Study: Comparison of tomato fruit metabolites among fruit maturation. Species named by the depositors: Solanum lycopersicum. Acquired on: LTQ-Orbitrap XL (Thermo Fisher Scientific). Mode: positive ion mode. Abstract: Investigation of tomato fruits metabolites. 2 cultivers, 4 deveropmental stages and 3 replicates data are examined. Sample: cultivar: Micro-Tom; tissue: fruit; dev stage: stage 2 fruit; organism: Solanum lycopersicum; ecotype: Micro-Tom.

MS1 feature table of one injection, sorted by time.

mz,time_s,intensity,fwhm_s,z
1276.292,1499,7.2e4,7,-
1276.127,1499,7.1e4,13,3
954.592,1499,7.0e4,9,-
1276.212,1499,6.7e4,6,-
1278.965,1499,6.6e4,11,-
1018.299,1499,6.6e4,15,-
1092.963,1499,6.4e4,10,1
1277.544,1499,6.0e4,11,-
1271.788,1499,5.6e4,14,2
1096.553,1499,5.3e4,7,-
1275.042,1499,5.2e4,11,-
1017.629,1501,2.3e5,11,-
1090.389,1501,2.3e5,11,-
1174.265,1501,1.9e5,11,-
954.091,1501,1.5e5,9,-
1173.880,1501,1.1e5,7,-
898.322,1501,9.9e4,7,-
1175.728,1501,9.9e4,10,1
1174.035,1501,9.5e4,10,-
1092.749,1501,9.4e4,15,-
898.027,1501,9.2e4,9,-
1174.650,1501,9.1e4,14,1
1274.957,1501,6.2e4,7,-
1018.898,1501,6.2e4,15,-
1273.706,1501,5.3e4,9,1
1177.266,1501,5.3e4,9,-
1178.347,1501,5.1e4,10,1
1387.678,1501,4.8e4,11,-
1175.498,1502,1.1e5,10,-
1273.372,1502,9.8e4,11,-
1176.576,1502,5.3e4,11,-
781.261,1502,4.6e4,15,-
831.235,1502,4.3e4,8,-
848.304,1502,3.8e4,14,-
1196.606,1504,5.9e4,23,1
540.612,1504,4.8e4,111,-
739.426,1505,1.6e5,11,1
577.374,1505,1.0e5,12,1
1272.119,1505,7.0e4,16,-
900.496,1505,5.3e4,14,-
634.395,1505,4.2e4,12,-
1019.099,1505,4.1e4,16,-
1096.066,1506,1.1e5,8,2
377.507,1506,8.1e4,10,-
1083.558,1506,7.5e4,10,1
382.831,1506,7.2e4,9,-
569.267,1506,6.9e4,10,-
327.474,1506,4.6e4,10,-
636.453,1506,4.2e4,13,-
557.774,1507,2.1e5,10,2
636.376,1507,7.6e4,5,-
636.360,1507,4.8e4,11,-
480.762,1509,3.1e5,10,2
121.507,1509,2.9e5,10,-
241.071,1509,1.7e5,14,-
318.709,1509,1.4e5,10,2
1093.061,1509,1.4e5,8,-
588.759,1509,9.7e4,14,2
199.192,1509,7.5e4,33,-
327.465,1509,6.9e4,9,-
819.365,1509,6.7e4,10,-
121.619,1509,6.2e4,9,-
581.765,1509,5.2e4,6,-
649.219,1509,4.8e4,10,-
138.824,1509,4.3e4,9,-
327.472,1509,4.2e4,11,-
578.385,1509,3.8e4,9,-
399.735,1510,3.6e5,11,2
619.208,1510,3.1e5,16,1
384.730,1510,1.7e5,10,2
573.239,1510,1.5e5,8,2
118.285,1510,1.5e5,10,-
532.786,1510,1.4e5,11,2
452.261,1510,1.3e5,13,-
115.039,1510,1.3e5,13,-
568.765,1510,1.2e5,11,-
768.453,1510,9.7e4,10,1
289.092,1510,7.9e4,14,-
569.814,1510,7.7e4,13,-
637.388,1510,7.5e4,10,-
989.329,1510,7.3e4,8,-
551.763,1510,7.1e4,8,-
159.103,1510,6.6e4,11,-
960.516,1510,6.6e4,10,1
568.304,1510,6.1e4,11,2
593.318,1510,5.2e4,12,-
759.453,1510,5.1e4,10,-
1101.072,1510,4.9e4,6,2
377.841,1510,4.8e4,11,-
578.421,1510,4.6e4,10,-
1078.561,1510,4.5e4,5,-
562.286,1511,1.9e5,12,2
565.761,1511,1.7e5,14,2
488.337,1511,7.9e4,16,1
543.777,1511,6.1e4,11,2
725.052,1511,5.0e4,8,3
1106.538,1512,1.1e5,17,1
592.315,1514,1.6e5,16,2
569.312,1514,1.2e5,16,-
327.481,1514,5.5e4,6,-
199.185,1515,5.0e4,10,-
540.947,1515,4.0e4,13,-
431.315,1516,5.2e4,10,-
748.302,1519,7.6e4,11,1
1097.073,1519,6.4e4,18,-
590.405,1519,5.6e4,7,-
532.293,1521,7.2e4,6,-
1046.554,1521,4.7e4,8,1
239.212,1521,4.0e4,7,-
523.780,1521,3.8e4,6,-
1099.575,1523,1.7e5,8,-
100.279,1523,1.2e5,9,-
1100.079,1523,1.1e5,8,-
415.321,1523,7.5e4,9,-
122.288,1524,2.8e5,16,-
388.175,1524,2.2e5,18,1
1103.594,1524,2.0e5,17,1
555.260,1524,1.8e5,20,2
460.272,1524,1.6e5,8,2
541.791,1524,1.6e5,4,2
561.256,1524,1.5e5,15,-
122.399,1524,1.4e5,15,-
559.733,1524,1.4e5,10,-
901.480,1524,7.3e4,11,-
583.240,1524,6.0e4,22,-
1083.580,1526,2.0e5,11,-
577.985,1526,1.0e5,10,3
575.755,1526,7.2e4,10,-
578.133,1526,5.3e4,14,-
579.427,1527,2.7e5,14,1
578.280,1527,1.4e5,12,-
416.363,1527,1.2e5,13,-
416.335,1527,1.1e5,23,-
1065.489,1527,8.2e4,9,-
325.103,1527,7.7e4,14,-
712.454,1527,7.2e4,16,-
744.451,1527,6.0e4,9,-
993.034,1527,5.5e4,10,-
295.095,1528,2.4e5,8,-
578.364,1528,2.4e5,6,1
295.108,1528,2.3e5,8,-
578.473,1528,2.0e5,16,-
416.342,1528,2.0e5,16,-
560.237,1528,1.9e5,12,1
457.140,1528,1.5e5,16,-
457.165,1528,1.5e5,14,-
578.330,1528,1.5e5,16,-
577.634,1528,1.3e5,11,2
578.483,1528,1.3e5,16,-
295.092,1528,1.3e5,17,-
1092.070,1528,1.3e5,12,1
325.106,1528,1.0e5,6,-
526.356,1528,9.5e4,14,-
457.171,1528,9.1e4,14,-
576.378,1528,8.8e4,15,-
526.255,1528,8.3e4,10,-
577.877,1528,7.9e4,21,-
122.343,1528,7.8e4,13,-
460.163,1528,7.5e4,14,-
1098.037,1528,5.6e4,10,-
117.729,1528,5.5e4,7,-
1078.531,1528,4.9e4,11,-
199.274,1528,4.8e4,17,-
119.341,1528,4.4e4,11,-
720.379,1528,3.9e4,14,-
1082.575,1529,3.7e5,10,-
118.675,1529,2.4e5,12,-
544.236,1529,2.4e5,23,-
199.192,1529,2.2e5,11,-
474.182,1529,2.0e5,12,-
258.639,1529,1.9e5,16,-
696.382,1529,1.6e5,14,-
1058.565,1529,1.6e5,10,-
133.050,1529,1.6e5,14,-
189.738,1529,1.4e5,16,-
189.730,1529,1.4e5,17,-
189.745,1529,1.3e5,17,-
189.753,1529,1.3e5,13,-
472.245,1529,1.2e5,16,-
189.749,1529,1.2e5,17,-
978.029,1529,1.2e5,7,2
189.734,1529,1.2e5,14,-
325.119,1529,1.2e5,16,-
199.188,1529,1.2e5,8,-
577.739,1529,1.2e5,7,2
118.731,1529,1.2e5,11,-
577.775,1529,1.2e5,14,2
189.719,1529,1.1e5,13,-
189.761,1529,1.1e5,14,-
577.755,1529,1.1e5,10,-
189.712,1529,1.1e5,13,-
277.092,1529,1.0e5,13,-
577.705,1529,9.8e4,7,-
198.405,1529,9.5e4,11,-
189.765,1529,9.1e4,17,-
189.708,1529,9.0e4,14,-
295.087,1529,8.1e4,14,-
680.032,1529,8.0e4,14,-
575.254,1529,8.0e4,17,-
189.774,1529,7.8e4,12,-
